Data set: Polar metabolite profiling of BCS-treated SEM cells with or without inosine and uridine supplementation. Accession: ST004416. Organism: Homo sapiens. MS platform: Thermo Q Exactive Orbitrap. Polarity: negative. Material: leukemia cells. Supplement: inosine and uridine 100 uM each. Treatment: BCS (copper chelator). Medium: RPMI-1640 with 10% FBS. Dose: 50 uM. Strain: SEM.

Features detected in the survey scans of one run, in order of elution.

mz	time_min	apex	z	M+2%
448.306	2.13	4.0e5	-	-
201.114	2.13	3.3e5	-	-
742.542	2.15	8.2e5	-	-
378.813	2.15	7.9e5	-	-
221.082	2.15	5.4e5	-	-
316.011	2.15	5.0e5	-	-
185.119	2.15	3.0e5	-	-
143.109	2.17	1.3e6	-	-
94.226	2.17	9.5e5	-	-
154.998	2.17	6.6e5	-	-
498.289	2.17	5.6e5	-	-
629.340	2.17	4.6e5	-	-
764.567	2.17	4.5e5	-	-
115.005	2.17	2.5e5	-	-
350.015	2.19	6.0e5	-	-
819.562	2.19	4.9e5	-	-
226.182	2.21	3.1e5	-	-
269.248	2.21	2.9e5	-	-
277.975	2.21	2.6e5	-	-
129.094	2.23	1.3e6	-	-
334.095	2.23	4.0e5	-	-
166.055	2.23	3.6e5	-	-
182.029	2.23	3.3e5	-	-
205.160	2.24	7.7e5	-	-
276.011	2.24	5.5e5	-	-
294.179	2.24	2.5e5	-	-
393.981	2.24	2.2e5	-	-
177.093	2.24	2.0e5	-	-
154.997	2.26	3.6e5	-	-
171.104	2.28	9.6e5	-	-
336.327	2.28	5.2e5	-	-
165.042	2.28	3.7e5	-	-
269.131	2.28	3.1e5	-	-
179.057	2.28	2.9e5	-	-
191.021	2.28	2.1e5	-	-
145.088	2.28	1.6e5	-	-
217.043	2.28	1.4e5	-	-
214.146	2.30	1.6e6	1	-
585.314	2.30	2.7e5	-	-
163.078	2.30	2.4e5	-	-
212.076	2.32	1.3e6	1	-
888.571	2.32	6.2e5	-	-
438.991	2.32	5.4e5	-	-
863.570	2.32	5.2e5	-	-
760.518	2.32	5.1e5	-	-
241.145	2.32	5.1e5	-	-
173.119	2.32	4.3e5	-	-
776.562	2.32	4.2e5	-	-
153.993	2.32	4.1e5	-	-
763.208	2.32	4.0e5	-	-
861.555	2.32	3.8e5	1	-
81.046	2.32	3.8e5	-	-
835.536	2.32	3.6e5	-	-
183.013	2.32	3.4e5	-	-
810.532	2.32	3.2e5	-	-
745.560	2.32	3.2e5	-	-
241.085	2.32	3.1e5	-	-
183.103	2.32	2.8e5	-	-
768.553	2.32	2.5e5	-	-
378.959	2.32	2.4e5	-	-
100.986	2.32	2.1e5	-	-
794.556	2.32	1.8e5	-	-
115.078	2.34	1.3e6	-	-
258.171	2.34	5.2e5	-	-
243.160	2.34	4.3e5	-	-
422.940	2.34	2.8e5	-	-
256.155	2.34	2.4e5	-	-
200.003	2.34	2.1e5	-	-
834.985	2.34	2.1e5	-	-
136.042	2.34	1.8e5	-	-
137.037	2.34	1.8e5	-	-
134.049	2.34	1.7e5	-	-
199.135	2.34	1.6e5	-	-
109.042	2.36	5.0e5	-	-
157.088	2.36	3.0e5	-	-
106.996	2.36	2.9e5	-	-
378.816	2.36	2.7e5	-	-
88.004	2.36	2.1e5	-	-
91.022	2.36	1.9e5	-	-
689.155	2.36	1.9e5	-	-
261.996	2.36	1.8e5	-	-
112.989	2.36	1.4e5	-	-
274.002	2.38	6.7e5	-	-
202.109	2.38	2.7e5	-	-
225.927	2.38	1.4e5	-	-
192.013	2.40	1.3e6	-	-
279.992	2.40	7.5e5	-	-
662.059	2.40	5.2e5	1	-
623.981	2.40	4.1e5	-	-
503.980	2.40	2.1e5	-	-
892.575	2.40	2.0e5	-	-
153.024	2.40	2.0e5	-	-
199.976	2.42	1.6e6	-	-
161.037	2.42	1.4e6	-	-
277.029	2.42	1.4e6	-	-
237.052	2.42	5.3e5	-	-
201.973	2.42	5.3e5	-	-
206.005	2.42	5.3e5	-	-
141.984	2.42	5.1e5	-	-
126.997	2.42	4.6e5	-	-
149.037	2.42	4.4e5	-	-
200.130	2.42	3.4e5	-	-
625.978	2.42	3.2e5	-	-
394.978	2.42	1.9e5	-	-
71.889	2.42	1.1e5	-	-
125.989	2.44	1.3e6	-	-
260.028	2.44	1.1e6	2	-
121.042	2.44	6.5e5	-	-
165.068	2.44	6.3e5	-	-
260.034	2.44	5.4e5	-	-
127.986	2.44	4.2e5	-	-
176.036	2.44	2.7e5	-	-
101.025	2.44	1.7e5	-	-
121.078	2.44	1.5e5	-	-
536.095	2.46	2.9e5	-	-
262.988	2.46	1.8e5	-	-
289.980	2.46	1.8e5	-	-
143.981	2.46	1.7e5	-	-
490.880	2.46	1.4e5	-	-
661.056	2.47	1.2e6	-	-
378.805	2.47	3.7e5	-	-
185.083	2.47	3.3e5	-	-
861.619	2.47	1.4e5	-	-
515.981	2.47	1.3e5	-	-
896.605	2.47	1.0e5	-	-
179.072	2.47	1.0e5	-	-
519.068	2.49	9.5e5	1	-
94.226	2.49	4.2e5	-	-
213.965	2.49	4.0e5	-	-
332.993	2.49	2.5e5	-	-
136.042	2.49	2.3e5	-	-
197.083	2.49	2.1e5	-	-
94.337	2.49	1.4e5	-	-
192.068	2.51	5.1e5	-	-
89.024	2.51	4.9e5	-	-
199.008	2.51	2.7e5	-	-
75.009	2.51	2.4e5	-	-
177.031	2.51	2.1e5	-	-
139.024	2.51	1.6e5	-	-
381.981	2.53	7.5e5	-	-
211.098	2.53	3.5e5	-	-
137.026	2.53	2.8e5	-	-
200.998	2.53	2.7e5	-	-
169.088	2.53	2.6e5	-	-
154.997	2.53	2.3e5	-	-
227.998	2.53	1.9e5	-	-
615.025	2.53	1.4e5	-	-
180.035	2.55	1.6e5	-	-
159.104	2.55	1.6e5	-	-
348.037	2.55	1.6e5	-	-
82.961	2.55	1.1e5	-	-
143.073	2.57	3.1e5	-	-
182.988	2.57	2.6e5	-	-
151.041	2.57	1.7e5	-	-
171.067	2.59	2.6e5	-	-
498.289	2.59	2.0e5	-	-
131.073	2.59	1.7e5	-	-
382.985	2.59	1.5e5	-	-
241.072	2.59	1.2e5	-	-
222.982	2.61	1.4e6	-	-
135.031	2.61	8.2e5	-	-
186.114	2.61	8.1e5	-	-
101.061	2.61	3.6e5	-	-
229.145	2.61	3.1e5	-	-
137.037	2.61	1.9e5	-	-
100.986	2.61	1.5e5	-	-
190.055	2.63	8.5e5	-	-
170.003	2.63	5.9e5	-	-
446.970	2.63	3.1e5	-	-
310.002	2.63	1.9e5	-	-
147.058	2.63	1.7e5	-	-
172.992	2.65	4.5e5	-	-
861.556	2.65	2.7e5	-	-
71.890	2.65	2.0e5	-	-
760.518	2.65	1.7e5	-	-
172.000	2.65	1.7e5	-	-
187.098	2.65	1.6e5	-	-
122.008	2.65	1.5e5	-	-
648.983	2.67	8.9e5	1	-
108.004	2.67	3.2e5	-	-
225.011	2.67	2.2e5	-	-
423.052	2.67	2.0e5	-	-
854.597	2.67	1.6e5	-	-
647.990	2.69	1.6e6	-	-
397.947	2.69	5.8e5	-	-
248.080	2.69	5.5e5	-	-
868.986	2.69	3.1e5	-	-
161.010	2.69	2.2e5	-	-
834.532	2.69	2.1e5	-	-
689.156	2.69	2.0e5	-	-
157.052	2.69	1.9e5	-	-
153.993	2.70	5.1e5	-	-
228.023	2.70	5.0e5	-	-
91.022	2.70	4.1e5	-	-
872.604	2.70	3.0e5	-	-
316.010	2.70	2.4e5	-	-
888.571	2.70	2.2e5	-	-
115.041	2.70	2.1e5	-	-
113.026	2.70	1.8e5	-	-
127.005	2.70	1.7e5	-	-
